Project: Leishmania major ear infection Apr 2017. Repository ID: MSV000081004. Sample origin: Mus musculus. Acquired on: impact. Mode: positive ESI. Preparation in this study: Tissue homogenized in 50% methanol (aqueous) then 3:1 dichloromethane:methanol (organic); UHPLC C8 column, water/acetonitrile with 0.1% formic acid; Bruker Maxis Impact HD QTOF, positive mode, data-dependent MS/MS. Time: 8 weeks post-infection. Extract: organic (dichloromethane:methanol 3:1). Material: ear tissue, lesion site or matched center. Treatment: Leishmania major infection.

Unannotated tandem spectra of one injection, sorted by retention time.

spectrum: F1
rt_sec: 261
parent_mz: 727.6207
ions:
  80.070: 3
  81.077: 5
  83.093: 6
  84.051: 3
  85.108: 3
  86.104: 14
  95.093: 3
  97.075: 3
  104.113: 2
  109.076: 2
  109.112: 4
  109.874: 3
  110.075: 2
  125.005: 12
  133.105: 2
  184.045: 3
  184.078: 33
  211.070: 3
  228.040: 2
  252.271: 2
  264.272: 5
  278.211: 2
  285.253: 2
  295.233: 3
  296.218: 3
  307.305: 2
  339.256: 3
  437.360: 2
  478.334: 3
  592.392: 2
  708.604: 3
  723.608: 2
  724.587: 7
  725.498: 3
  725.609: 100
  727.620: 93

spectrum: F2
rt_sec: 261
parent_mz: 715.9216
ions:
  83.092: 6
  84.051: 18
  86.104: 38
  87.106: 7
  91.061: 3
  95.093: 4
  96.052: 12
  96.087: 5
  97.037: 4
  98.068: 7
  104.112: 4
  108.051: 3
  109.031: 5
  116.077: 5
  121.111: 4
  125.005: 23
  126.061: 35
  127.048: 5
  135.122: 3
  138.061: 22
  144.071: 32
  166.068: 3
  168.072: 6
  184.079: 100
  185.092: 3
  186.084: 10
  204.090: 10
  252.269: 3
  264.273: 61
  265.272: 13
  266.284: 3
  282.280: 10
  397.329: 5
  520.516: 5
  654.441: 3
  655.446: 4

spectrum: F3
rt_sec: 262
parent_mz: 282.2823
ions:
  79.052: 27
  81.076: 82
  82.074: 33
  83.092: 20
  84.091: 23
  85.071: 32
  86.068: 23
  88.085: 46
  104.111: 30
  109.108: 41
  115.017: 22
  116.009: 35
  123.017: 22
  136.934: 52
  147.016: 28
  151.051: 26
  154.947: 26
  160.094: 24
  163.116: 21
  168.106: 28
  174.955: 26
  184.128: 24
  187.033: 20
  190.969: 35
  192.914: 20
  198.939: 26
  216.921: 20
  228.134: 24
  228.899: 27
  228.972: 23
  235.120: 19
  242.250: 20
  246.994: 20
  259.107: 23
  266.926: 18
  282.282: 100

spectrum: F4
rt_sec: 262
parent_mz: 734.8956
ions:
  86.104: 34
  93.079: 3
  96.052: 6
  98.986: 5
  104.113: 4
  116.993: 4
  123.120: 3
  125.005: 21
  126.062: 16
  127.046: 3
  140.008: 3
  143.012: 5
  158.021: 5
  161.015: 5
  176.028: 4
  177.012: 4
  184.078: 100
  185.077: 4
  186.084: 6
  200.029: 6
  202.996: 3
  212.027: 4
  219.015: 4
  230.040: 5
  237.031: 4
  252.277: 6
  262.029: 3
  264.270: 20
  265.274: 6
  278.059: 4
  279.040: 4
  304.093: 3
  343.075: 3
  441.785: 4
  450.790: 8
  451.293: 9

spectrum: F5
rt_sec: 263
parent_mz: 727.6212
ions:
  86.103: 12
  104.113: 6
  109.107: 2
  125.007: 5
  131.090: 2
  184.079: 21
  185.075: 3
  190.973: 2
  264.270: 3
  295.225: 3
  367.323: 6
  580.366: 3
  709.621: 2
  725.491: 3
  725.605: 100
  727.622: 59

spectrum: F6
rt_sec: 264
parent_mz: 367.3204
ions:
  79.062: 11
  81.079: 25
  83.071: 11
  86.104: 42
  93.079: 18
  104.121: 16
  107.092: 14
  113.002: 11
  119.092: 29
  125.008: 40
  131.008: 16
  142.968: 11
  148.010: 13
  149.014: 20
  157.025: 11
  167.030: 21
  172.962: 25
  174.036: 12
  184.077: 30
  185.084: 30
  190.962: 31
  194.930: 11
  196.958: 13
  201.121: 11
  210.157: 12
  222.083: 12
  228.238: 11
  241.999: 13
  246.985: 11
  250.262: 12
  261.068: 11
  261.101: 12
  339.225: 22
  340.220: 14
  365.307: 19
  367.315: 100

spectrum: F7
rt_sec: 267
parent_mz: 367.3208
ions:
  81.080: 38
  83.086: 17
  84.964: 18
  88.992: 23
  97.005: 24
  98.992: 24
  108.086: 19
  109.986: 19
  110.094: 29
  118.084: 24
  129.074: 19
  139.041: 22
  146.999: 19
  148.051: 27
  149.020: 80
  152.043: 22
  154.946: 23
  161.026: 19
  167.028: 41
  170.969: 18
  172.097: 22
  172.960: 100
  177.047: 17
  182.114: 19
  184.079: 71
  185.037: 22
  198.967: 62
  200.148: 18
  210.156: 19
  212.987: 18
  213.159: 19
  214.014: 17
  219.166: 17
  246.958: 26
  325.234: 20
  367.318: 32

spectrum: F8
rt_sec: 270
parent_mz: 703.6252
ions:
  79.061: 4
  81.078: 12
  83.095: 3
  86.105: 27
  87.107: 3
  93.077: 4
  95.093: 14
  104.113: 2
  105.077: 3
  107.093: 7
  109.109: 9
  119.092: 2
  121.107: 5
  123.123: 6
  125.006: 15
  133.107: 4
  135.122: 3
  147.123: 3
  149.137: 3
  159.122: 2
  161.139: 4
  184.079: 100
  185.084: 6

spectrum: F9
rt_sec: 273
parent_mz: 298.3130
ions:
  83.094: 18
  85.107: 5
  115.980: 12
  128.063: 8
  131.006: 9
  154.944: 10
  158.930: 7
  172.979: 6
  173.163: 7
  186.217: 5
  194.958: 7
  221.876: 7
  228.893: 11
  240.274: 8
  256.274: 9
  259.938: 18
  263.779: 8
  278.915: 11
  282.280: 7
  295.067: 10
  298.313: 100

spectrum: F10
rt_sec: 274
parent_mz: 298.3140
ions:
  84.969: 8
  86.070: 5
  93.076: 4
  97.066: 7
  107.092: 5
  116.976: 5
  133.980: 4
  174.949: 6
  179.025: 5
  190.967: 6
  194.954: 7
  195.126: 4
  207.981: 6
  212.928: 5
  222.097: 11
  228.944: 4
  229.271: 5
  231.045: 6
  231.089: 6
  232.931: 10
  256.267: 4
  266.964: 4
  276.910: 5
  289.045: 4
  298.313: 100

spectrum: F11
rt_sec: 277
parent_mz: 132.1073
ions:
  74.943: 6
  80.005: 12
  86.106: 10
  92.946: 12
  96.976: 12
  97.018: 100
  97.053: 14
  98.014: 37
  98.974: 9
  100.012: 10
  102.961: 10
  104.959: 11
  106.006: 12
  106.022: 22
  106.996: 13
  107.022: 25
  110.021: 9
  112.970: 9
  114.956: 13
  115.971: 26
  116.974: 18
  117.969: 10
  118.970: 24
  121.973: 6
  127.963: 9

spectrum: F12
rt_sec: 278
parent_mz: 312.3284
ions:
  88.084: 23
  93.075: 22
  95.058: 8
  96.088: 9
  104.954: 11
  107.068: 9
  116.109: 8
  130.978: 13
  133.999: 13
  142.932: 7
  143.132: 9
  154.944: 8
  160.997: 10
  161.907: 10
  172.951: 10
  176.952: 11
  242.245: 5
  253.146: 16
  270.278: 16
  272.924: 6
  274.883: 9
  276.275: 8
  296.093: 13
  310.318: 8
  312.329: 100

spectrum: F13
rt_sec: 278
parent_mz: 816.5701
ions:
  86.104: 16
  104.114: 2
  125.005: 14
  146.988: 2
  184.078: 100
  185.082: 5

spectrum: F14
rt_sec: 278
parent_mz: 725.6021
ions:
  81.077: 12
  83.090: 4
  86.104: 38
  93.076: 7
  104.115: 5
  125.006: 18
  146.984: 8
  157.132: 3
  163.118: 4
  184.078: 100
  185.069: 5
  205.209: 5
  215.070: 5
  229.071: 3
  250.262: 4
  251.085: 4
  263.067: 3
  266.937: 3
  278.120: 3
  339.288: 5
  340.294: 3
  359.021: 3
  361.277: 4
  447.311: 3
  540.472: 10
  541.475: 6
  542.490: 4
  544.470: 11
  545.461: 5
  664.471: 13
  665.471: 8
  668.474: 17
  669.472: 5
  695.428: 3
  723.548: 10
  725.605: 63

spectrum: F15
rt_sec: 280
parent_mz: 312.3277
ions:
  83.094: 7
  93.075: 8
  95.093: 9
  108.042: 11
  118.081: 8
  125.007: 6
  125.138: 6
  128.113: 8
  137.135: 10
  173.934: 6
  235.913: 6
  239.174: 11
  242.144: 4
  255.230: 5
  270.282: 41
  270.815: 7
  282.012: 5
  295.293: 6
  310.310: 5
  312.330: 100

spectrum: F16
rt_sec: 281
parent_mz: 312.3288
ions:
  81.077: 12
  82.078: 11
  84.088: 10
  88.079: 9
  95.093: 10
  102.932: 10
  106.055: 17
  107.091: 8
  116.119: 10
  117.080: 12
  121.103: 7
  152.009: 12
  200.996: 6
  224.112: 14
  238.938: 7
  240.281: 9
  263.242: 7
  270.280: 5
  271.172: 10
  275.280: 8
  312.327: 100

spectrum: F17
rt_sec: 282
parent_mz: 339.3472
ions:
  79.061: 21
  81.077: 67
  82.075: 16
  83.093: 100
  85.109: 19
  86.068: 26
  86.105: 28
  93.077: 58
  94.075: 11
  95.091: 47
  97.073: 52
  97.107: 62
  100.080: 14
  100.121: 15
  105.051: 12
  107.090: 25
  109.104: 23
  114.097: 37
  116.990: 12
  121.105: 46
  125.006: 17
  128.113: 30
  135.121: 20
  149.138: 21
  170.158: 13
  177.167: 11
  191.182: 19
  205.198: 11
  233.226: 20
  254.291: 10
  297.348: 11
  298.312: 15
  303.305: 11
  321.313: 17
  321.341: 11
  339.351: 15

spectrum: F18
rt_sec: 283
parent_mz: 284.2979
ions:
  79.046: 4
  79.061: 10
  81.078: 16
  82.064: 7
  83.101: 11
  84.086: 30
  85.094: 14
  93.077: 7
  96.054: 5
  105.075: 5
  107.095: 7
  119.061: 5
  126.133: 5
  135.968: 5
  142.988: 5
  143.093: 5
  151.013: 6
  172.033: 4
  175.024: 4
  177.065: 4
  183.121: 5
  185.102: 6
  194.959: 5
  210.890: 5
  210.920: 4
  213.007: 5
  220.890: 6
  222.224: 4
  226.957: 5
  228.231: 4
  230.859: 5
  248.910: 5
  261.116: 4
  266.281: 11
  280.730: 8
  284.298: 100

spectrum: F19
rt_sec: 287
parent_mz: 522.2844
ions:
  79.062: 33
  81.077: 100
  82.083: 16
  83.092: 27
  86.104: 55
  88.047: 77
  93.075: 19
  94.078: 17
  95.092: 18
  98.991: 91
  104.113: 30
  105.077: 22
  107.093: 30
  125.004: 62
  131.970: 16
  149.031: 14
  155.018: 17
  173.026: 15
  174.918: 15
  177.051: 15
  184.076: 73
  198.979: 26
  211.029: 14
  216.987: 35
  243.154: 15
  250.258: 20
  258.048: 17
  284.299: 27
  306.274: 15
  337.274: 92
  339.290: 26
  350.268: 25
  370.271: 18
  372.251: 18
  421.235: 15
  519.372: 16

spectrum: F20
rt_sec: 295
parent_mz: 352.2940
ions:
  77.047: 2
  79.063: 7
  81.064: 4
  81.076: 3
  82.073: 16
  86.104: 46
  87.109: 5
  94.082: 3
  95.077: 4
  95.095: 3
  96.087: 12
  98.990: 13
  107.097: 3
  108.087: 2
  123.107: 3
  125.005: 48
  126.008: 2
  133.096: 3
  143.018: 3
  184.078: 100
  185.078: 8
  188.141: 2
  208.211: 2
  238.053: 2
  250.252: 5
  256.266: 8
  264.107: 3
  264.189: 2
  264.271: 29
  265.274: 9
  321.858: 2

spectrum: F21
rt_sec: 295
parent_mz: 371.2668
ions:
  79.058: 23
  86.105: 49
  94.975: 11
  104.113: 16
  118.926: 13
  121.113: 10
  125.001: 16
  136.932: 24
  138.957: 11
  139.155: 13
  148.039: 11
  154.948: 46
  162.930: 10
  162.953: 41
  172.959: 23
  179.052: 13
  180.961: 100
  184.077: 55
  189.077: 14
  190.967: 23
  198.973: 76
  199.015: 10
  208.978: 18
  216.985: 56
  217.988: 15
  251.118: 11
  256.012: 10
  258.047: 21
  264.271: 53
  286.169: 13
  291.155: 10
  295.275: 15
  330.236: 15
  339.257: 15
  362.774: 13
  369.280: 10

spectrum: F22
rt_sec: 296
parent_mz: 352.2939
ions:
  77.049: 3
  79.061: 6
  81.066: 11
  81.080: 6
  82.073: 33
  83.076: 2
  83.095: 3
  86.104: 65
  87.067: 2
  87.107: 2
  91.059: 2
  93.075: 4
  96.089: 6
  98.990: 26
  104.113: 14
  107.080: 4
  112.088: 2
  112.998: 2
  124.933: 2
  125.006: 64
  126.007: 6
  140.151: 2
  143.015: 4
  166.067: 3
  184.080: 100
  185.082: 6
  245.091: 2
  256.265: 4
  264.272: 53
  265.276: 13

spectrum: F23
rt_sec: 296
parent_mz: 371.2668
ions:
  79.062: 15
  80.053: 8
  81.080: 8
  84.054: 8
  86.104: 29
  91.064: 9
  92.062: 9
  95.057: 8
  95.080: 9
  95.091: 11
  96.091: 9
  102.934: 11
  104.113: 39
  118.923: 16
  120.061: 12
  136.936: 62
  154.942: 18
  158.040: 13
  158.942: 12
  162.954: 34
  172.954: 21
  180.955: 14
  184.073: 9
  190.967: 39
  198.974: 100
  216.981: 46
  217.992: 12
  234.238: 10
  237.033: 10
  258.034: 9
  261.158: 8
  264.284: 34
  321.219: 9
  328.222: 8
  362.262: 35
  371.271: 21

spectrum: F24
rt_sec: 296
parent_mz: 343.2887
ions:
  79.062: 8
  80.056: 9
  81.064: 8
  82.071: 14
  83.094: 8
  86.103: 44
  88.085: 8
  98.990: 34
  119.965: 8
  125.006: 100
  137.005: 7
  166.067: 9
  168.095: 7
  171.014: 5
  182.201: 7
  184.075: 59
  245.112: 7
  250.255: 7
  264.201: 7
  264.230: 9
  264.273: 73
  265.271: 10
  341.366: 7

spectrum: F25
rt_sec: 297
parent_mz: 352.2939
ions:
  79.064: 5
  80.045: 3
  81.066: 6
  82.071: 16
  86.104: 40
  93.077: 4
  94.069: 4
  95.057: 3
  95.082: 5
  96.085: 8
  97.076: 3
  98.991: 12
  104.115: 5
  117.001: 2
  125.005: 56
  143.015: 2
  152.152: 3
  184.040: 3
  184.078: 100
  264.271: 61
  265.277: 8

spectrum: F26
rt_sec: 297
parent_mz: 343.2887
ions:
  80.058: 14
  81.066: 15
  81.079: 11
  82.072: 11
  83.076: 7
  86.104: 73
  87.106: 8
  89.087: 13
  93.058: 10
  95.090: 7
  96.087: 14
  98.991: 31
  104.110: 7
  109.094: 17
  124.115: 10
  125.005: 62
  127.008: 12
  143.016: 13
  154.135: 8
  172.957: 17
  184.077: 100
  196.954: 16
  250.252: 7
  256.245: 10
  264.222: 10
  264.265: 70
  265.287: 8
  341.367: 16

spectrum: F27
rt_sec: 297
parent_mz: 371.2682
ions:
  79.062: 35
  81.075: 17
  86.104: 71
  93.078: 20
  95.093: 14
  96.089: 22
  104.114: 23
  105.080: 12
  121.028: 12
  125.005: 11
  129.998: 12
  131.009: 16
  135.017: 13
  136.938: 35
  146.090: 18
  154.947: 92
  156.966: 31
  162.956: 13
  172.955: 72
  180.963: 64
  184.078: 39
  190.969: 50
  198.974: 80
  208.987: 12
  216.984: 100
  234.993: 16
  240.036: 25
  253.148: 25
  258.042: 19
  264.270: 28
  265.277: 33
  276.275: 19
  284.002: 13
  362.261: 52
  362.775: 12
  371.274: 83

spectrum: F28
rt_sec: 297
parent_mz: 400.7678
ions:
  79.062: 6
  85.033: 7
  86.102: 38
  93.076: 7
  95.092: 11
  98.991: 7
  102.098: 22
  104.113: 15
  118.928: 9
  125.007: 55
  129.984: 7
  131.005: 7
  132.004: 8
  143.005: 7
  151.010: 7
  158.012: 6
  166.023: 9
  172.957: 8
  180.005: 7
  180.958: 6
  184.078: 100
  214.938: 6
  216.984: 6
  221.973: 6
  231.930: 6
  235.055: 9
  240.061: 6
  248.057: 6
  253.113: 7
  256.011: 6
  258.014: 9
  258.039: 6
  260.001: 6
  264.269: 9
  380.250: 10
  380.767: 8

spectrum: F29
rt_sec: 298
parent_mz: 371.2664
ions:
  77.048: 10
  79.062: 25
  82.073: 48
  86.104: 51
  87.109: 11
  91.060: 26
  95.092: 9
  98.008: 9
  104.113: 45
  106.072: 13
  118.070: 12
  118.926: 48
  125.002: 8
  136.937: 26
  139.038: 9
  154.948: 28
  162.949: 32
  172.954: 44
  177.041: 9
  180.960: 34
  190.972: 48
  195.945: 8
  198.970: 79
  213.044: 10
  216.980: 100
  217.988: 9
  258.044: 24
  261.161: 10
  264.269: 46
  265.279: 11
  335.014: 9
  359.250: 10
  362.275: 21
  362.767: 12
  363.278: 10
  369.204: 9

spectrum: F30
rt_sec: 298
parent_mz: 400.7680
ions:
  79.060: 6
  82.072: 12
  86.104: 44
  94.073: 10
  98.992: 18
  102.099: 22
  104.114: 15
  105.049: 8
  124.983: 6
  125.004: 37
  136.938: 5
  143.002: 7
  149.014: 6
  154.994: 8
  157.002: 5
  158.010: 6
  159.027: 7
  163.986: 5
  166.996: 6
  171.005: 5
  179.024: 9
  183.040: 5
  184.078: 100
  185.083: 10
  190.964: 5
  198.975: 8
  199.943: 10
  202.946: 6
  258.006: 18
  264.276: 7
  270.016: 5
  270.081: 5
  272.008: 6
  279.117: 5
  293.154: 9
  380.262: 6

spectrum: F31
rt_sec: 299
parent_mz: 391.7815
ions:
  80.056: 11
  81.077: 19
  86.104: 65
  91.061: 18
  93.078: 14
  96.089: 11
  98.989: 13
  102.935: 10
  104.113: 60
  105.050: 27
  107.091: 14
  118.927: 36
  125.007: 23
  136.131: 12
  136.917: 12
  136.938: 58
  150.953: 13
  154.949: 67
  162.951: 40
  172.940: 14
  172.959: 30
  180.962: 93
  184.077: 43
  190.969: 51
  198.973: 100
  199.979: 10
  216.983: 82
  258.045: 34
  264.272: 86
  362.262: 60
  362.763: 22
  363.272: 14
  371.267: 94
  373.266: 17
  380.275: 29
  380.776: 31

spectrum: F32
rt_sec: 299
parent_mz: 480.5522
ions:
  82.073: 2
  85.110: 2
  86.104: 15
  87.107: 1
  98.990: 2
  104.112: 3
  125.005: 8
  136.938: 3
  153.091: 1
  154.946: 3
  162.953: 3
  166.072: 1
  172.959: 5
  176.056: 1
  180.961: 5
  184.076: 11
  188.129: 1
  190.966: 2
  191.079: 1
  198.971: 5
  216.982: 6
  228.270: 2
  248.154: 3
  256.301: 5
  264.276: 4
  265.278: 1
  277.826: 1
  362.261: 4
  362.768: 2
  371.264: 2
  371.766: 4
  371.985: 1
  465.294: 1
  478.527: 2
  478.915: 1
  480.553: 100

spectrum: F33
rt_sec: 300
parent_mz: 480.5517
ions:
  81.035: 1
  81.077: 1
  83.094: 2
  85.108: 3
  86.105: 5
  95.092: 1
  98.991: 1
  104.113: 2
  105.053: 1
  125.006: 3
  154.946: 1
  164.038: 1
  172.959: 1
  180.963: 2
  183.065: 1
  184.077: 11
  186.835: 2
  198.975: 5
  216.979: 3
  228.274: 2
  240.078: 1
  256.303: 6
  264.274: 4
  267.169: 1
  293.934: 1
  362.259: 4
  362.771: 1
  364.023: 1
  371.236: 1
  371.268: 3
  371.765: 4
  372.708: 1
  372.771: 1
  380.278: 1
  478.537: 1
  480.552: 100

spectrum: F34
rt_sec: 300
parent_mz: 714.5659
ions:
  86.104: 22
  104.113: 3
  125.005: 19
  146.987: 3
  184.078: 100
  185.080: 3
  542.489: 3
  666.488: 2

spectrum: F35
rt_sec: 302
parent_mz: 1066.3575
ions:
  86.103: 12
  104.115: 4
  125.006: 5
  146.988: 10
  184.078: 100
  185.081: 7
  542.491: 12
  543.490: 5
  666.487: 10
  667.487: 3
  703.575: 6
  704.580: 4
  725.559: 12
  726.562: 6

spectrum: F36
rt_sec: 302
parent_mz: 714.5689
ions:
  86.104: 31
  104.114: 4
  125.005: 19
  146.989: 3
  184.078: 100
  185.081: 3
  264.271: 2
  542.498: 3
  666.480: 2

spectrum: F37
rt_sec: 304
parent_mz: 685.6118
ions:
  79.063: 4
  81.076: 13
  83.094: 2
  86.060: 2
  86.104: 26
  87.106: 4
  91.064: 2
  93.078: 9
  94.079: 3
  95.093: 11
  97.105: 2
  107.094: 4
  109.106: 5
  117.076: 2
  119.097: 2
  121.109: 6
  125.007: 21
  133.107: 2
  145.111: 3
  147.124: 2
  149.138: 2
  163.151: 4
  163.919: 2
  184.078: 100
  185.081: 3
  203.185: 3
  250.263: 3
  547.477: 3

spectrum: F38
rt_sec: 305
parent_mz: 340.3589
ions:
  77.051: 9
  81.080: 7
  82.072: 40
  83.096: 9
  86.103: 48
  88.084: 33
  89.083: 8
  91.061: 7
  92.062: 8
  95.078: 6
  98.993: 30
  102.098: 13
  125.008: 15
  128.150: 7
  135.124: 10
  149.137: 6
  176.147: 5
  184.078: 31
  215.956: 5
  246.951: 7
  264.273: 12
  265.271: 6
  298.313: 13
  338.306: 5
  338.340: 5
  340.359: 100

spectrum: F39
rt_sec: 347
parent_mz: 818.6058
ions:
  86.104: 20
  125.005: 15
  184.078: 100
  185.080: 5
  818.600: 3

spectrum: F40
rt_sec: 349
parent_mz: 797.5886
ions:
  86.104: 21
  87.107: 3
  125.006: 17
  184.078: 100
  185.081: 9
  186.083: 2
  794.603: 3
